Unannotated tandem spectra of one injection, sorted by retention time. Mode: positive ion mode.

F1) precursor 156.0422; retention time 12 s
M/Z|Rel. Int.
72.9374|89
73.9380|5
74.0965|11
74.9379|6
90.9477|9
113.9636|71
114.9655|8
115.9229|4
115.9638|21
130.0625|5
131.9743|31
132.9583|8
133.9748|6
134.0113|6
156.0422|100

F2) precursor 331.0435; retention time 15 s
M/Z|Rel. Int.
56.9652|40
80.9480|37
82.9451|18
96.9218|76
98.9189|21
114.8935|12
151.0466|12
164.0227|13
169.9862|20
191.0404|11
199.0773|18
211.1045|76
211.9962|39
225.0553|80
243.0653|100
261.0749|15
262.8427|13
269.0451|41
287.0559|96
305.0655|40
324.6713|9

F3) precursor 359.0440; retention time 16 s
M/Z|Rel. Int.
62.9821|10
96.9219|2
112.8954|2
132.0031|9
134.0187|4
138.0524|6
146.0186|5
160.0347|3
175.0453|1
178.0084|1
185.9594|2
189.0612|2
199.9904|19
204.0243|15
226.0060|4
228.0226|1
243.0322|2
255.0326|8
257.0482|8
269.0481|52
270.0513|2
271.0646|2
283.0283|1
287.0587|17
301.0378|14
313.0374|2
315.0535|4
359.0436|100

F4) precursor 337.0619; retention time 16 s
M/Z|Rel. Int.
62.9821|4
72.0811|1
80.9480|2
132.0031|18
134.0189|1
138.0525|8
140.0682|5
146.0188|6
160.0344|3
164.0295|4
175.0454|9
178.0085|6
182.0422|1
184.0942|1
189.0608|2
191.0406|2
203.0766|16
204.0243|29
217.0559|7
221.0519|3
221.0872|6
233.0509|6
235.0667|2
247.0665|6
261.0452|3
265.0648|3
279.0559|17
337.0614|100

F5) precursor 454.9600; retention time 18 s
M/Z|Rel. Int.
80.9481|42
96.9218|6
112.8957|7
113.9830|3
135.0026|6
216.7564|3
323.3885|4
331.0443|8
337.1701|4
381.0226|4
396.9908|100
397.9992|5
418.9824|48
419.9855|5

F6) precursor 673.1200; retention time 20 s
M/Z|Rel. Int.
132.0034|2
199.9903|9
203.0765|3
204.0242|9
221.0874|2
247.0656|2
279.0562|6
315.0793|84
337.0616|100
338.0670|6
381.0249|28

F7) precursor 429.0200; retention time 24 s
M/Z|Rel. Int.
56.9653|8
136.0617|53
137.0652|6
199.0753|7
201.0531|2
217.0866|2
225.0550|24
243.0652|25
245.0452|3
261.0753|6
269.0448|11
287.0548|47
288.0593|2
305.0652|18
331.0448|100
332.0480|7
349.0560|3

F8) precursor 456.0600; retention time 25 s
M/Z|Rel. Int.
56.9654|3
199.0755|2
217.0857|4
225.0543|16
243.0662|20
261.0761|6
269.0442|13
287.0551|45
305.0653|15
331.0445|100
332.0472|7
349.0575|6
456.0586|2

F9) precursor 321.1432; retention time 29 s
M/Z|Rel. Int.
160.0758|100
161.0799|4
172.0761|3
174.0765|3
174.0914|2
184.0759|2
201.1015|13
202.0866|3
274.1063|3
292.1180|8
304.1178|12
321.1447|8

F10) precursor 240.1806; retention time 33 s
M/Z|Rel. Int.
75.0194|59
109.0761|100
110.1448|79
129.8269|87
169.9138|69
206.7708|73

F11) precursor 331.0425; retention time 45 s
M/Z|Rel. Int.
56.9652|42
125.1075|5
142.0173|5
144.0333|4
156.0334|3
160.0285|4
164.0234|12
172.0272|3
181.0650|5
182.0337|3
183.0445|3
199.0752|21
200.0229|5
201.0540|6
213.0547|3
217.0864|6
224.1248|3
225.0544|69
226.0577|4
231.0657|6
243.0649|64
245.0459|3
251.0334|5
261.0753|17
269.0440|34
287.0547|100
288.0586|4
305.0646|35

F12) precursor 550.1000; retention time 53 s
M/Z|Rel. Int.
62.0547|5
90.0506|5
93.8648|5
146.0598|12
188.0704|100
189.0423|5
205.0972|29
205.1973|7
302.0181|7
442.2035|6

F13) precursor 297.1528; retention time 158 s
M/Z|Rel. Int.
67.0131|4
104.9864|4
194.1149|49
237.1208|81
297.1530|100

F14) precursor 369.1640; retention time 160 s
M/Z|Rel. Int.
143.9851|7
204.1382|24
255.7990|7
309.1299|100
319.8922|6

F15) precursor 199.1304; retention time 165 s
M/Z|Rel. Int.
53.0394|3
74.0965|32
91.0542|19
100.0754|6
199.1304|100

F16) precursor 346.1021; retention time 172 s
M/Z|Rel. Int.
55.0198|2
112.0998|4
116.0531|9
193.9999|3
198.0763|100
199.0792|4
290.1316|31
346.1000|17

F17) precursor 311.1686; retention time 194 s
M/Z|Rel. Int.
83.0219|6
208.1309|17
251.1365|100
252.1400|7
311.1695|99

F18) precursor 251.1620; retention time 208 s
M/Z|Rel. Int.
59.0109|2
236.0386|2
251.1613|100

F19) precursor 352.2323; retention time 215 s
M/Z|Rel. Int.
55.9140|3
249.1927|37
292.1989|76
293.2027|4
298.8835|4
352.2318|100

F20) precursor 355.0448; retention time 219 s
M/Z|Rel. Int.
59.0216|3
121.0648|25
149.0598|35
163.0398|3
181.0486|3
355.0449|100

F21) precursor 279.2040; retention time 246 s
M/Z|Rel. Int.
80.9049|6
80.9479|13
104.0639|5
260.2009|8
279.2039|100

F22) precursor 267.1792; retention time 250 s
M/Z|Rel. Int.
65.9488|1
83.0217|17
114.1295|1
195.9045|1
207.1468|25
267.1788|100

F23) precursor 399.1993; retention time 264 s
M/Z|Rel. Int.
69.9084|6
71.0329|7
80.9483|7
105.0170|6
357.7316|8
359.9301|8
399.1980|100

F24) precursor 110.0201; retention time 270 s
M/Z|Rel. Int.
67.0545|12
69.0452|2
70.0293|2
71.9293|2
72.9374|13
77.9989|4
83.0605|3
87.0041|100
90.9476|4
93.0449|3
96.0092|10

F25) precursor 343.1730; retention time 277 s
M/Z|Rel. Int.
51.0232|2
206.1476|3
288.8652|3
297.1661|13
343.1725|100

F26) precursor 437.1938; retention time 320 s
M/Z|Rel. Int.
57.9548|5
111.0440|7
183.8009|5
437.1953|100

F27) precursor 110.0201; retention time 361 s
M/Z|Rel. Int.
67.0545|5
69.0449|3
72.9374|9
77.9988|6
87.0041|100
90.9477|3
96.0092|13

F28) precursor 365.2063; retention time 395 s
M/Z|Rel. Int.
56.9083|1
62.9821|12
77.9686|1
132.8309|1
172.0467|5
208.9858|1
253.0809|9
347.1952|11
365.2059|100

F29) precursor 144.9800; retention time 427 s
M/Z|Rel. Int.
62.9294|19
103.9555|13
121.9661|100
144.9821|3

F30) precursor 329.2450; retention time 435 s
M/Z|Rel. Int.
65.9290|6
148.8186|6
249.9525|7
329.2449|100

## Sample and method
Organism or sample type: Mus musculus
Acquired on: Q Exactive
Social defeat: yes
Latitude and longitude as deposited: 40.10 N, 107.25 W
Material: blood plasma
Setting: chronic disruption of rhythms
Strain: C57BL/6N
Method: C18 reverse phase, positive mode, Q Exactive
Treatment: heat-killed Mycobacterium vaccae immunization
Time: day 64
Project: ONR Primary - plasma
Tags: GNPS, sleep, metabolomics
